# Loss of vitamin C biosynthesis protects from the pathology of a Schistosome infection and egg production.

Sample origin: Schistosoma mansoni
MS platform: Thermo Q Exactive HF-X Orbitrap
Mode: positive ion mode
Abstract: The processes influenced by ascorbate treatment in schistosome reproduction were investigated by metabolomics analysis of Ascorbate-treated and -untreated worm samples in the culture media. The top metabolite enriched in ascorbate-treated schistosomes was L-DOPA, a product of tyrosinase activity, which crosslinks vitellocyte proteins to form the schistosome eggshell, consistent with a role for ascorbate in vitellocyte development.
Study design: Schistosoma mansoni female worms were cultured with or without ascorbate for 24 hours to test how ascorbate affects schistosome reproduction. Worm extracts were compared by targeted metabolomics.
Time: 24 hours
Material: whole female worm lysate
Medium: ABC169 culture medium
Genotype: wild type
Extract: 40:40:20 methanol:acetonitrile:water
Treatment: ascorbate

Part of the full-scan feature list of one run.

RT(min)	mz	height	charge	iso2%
1.40	429.087	3.6e5	-	-
1.42	285.123	1.2e6	-	-
1.42	186.123	5.0e5	-	-
1.42	445.119	4.7e5	-	-
1.42	756.551	4.6e5	-	-
1.42	610.183	4.2e5	-	-
1.42	136.039	3.9e5	-	-
1.42	319.185	3.7e5	-	-
1.42	242.099	3.6e5	-	-
1.42	425.156	2.6e5	-	-
1.42	125.107	2.6e5	-	-
1.42	246.144	2.6e5	-	-
1.42	106.073	2.3e5	-	-
1.42	198.148	2.3e5	-	-
1.42	441.412	2.1e5	-	-
1.44	134.117	2.5e6	-	-
1.44	220.117	2.2e6	-	-
1.44	425.135	8.4e5	-	-
1.44	805.554	5.0e5	-	-
1.44	815.633	4.7e5	-	-
1.44	318.217	3.8e5	-	-
1.44	403.174	3.6e5	-	-
1.44	795.570	3.4e5	-	-
1.44	886.630	3.2e5	-	-
1.44	146.081	2.7e5	-	-
1.44	151.111	2.6e5	-	-
1.44	110.104	2.4e5	-	-
1.44	90.065	1.8e5	-	-
1.46	166.048	5.4e5	-	-
1.46	282.278	4.9e5	-	-
1.46	655.333	4.7e5	-	-
1.46	286.200	3.2e5	-	-
1.46	882.599	2.6e5	-	-
1.46	149.096	2.6e5	-	-
1.46	823.602	2.3e5	-	-
1.46	824.613	2.3e5	-	-
1.46	418.242	2.3e5	-	-
1.46	246.133	2.1e5	-	-
1.48	165.051	4.8e5	-	-
1.48	884.614	3.6e5	-	-
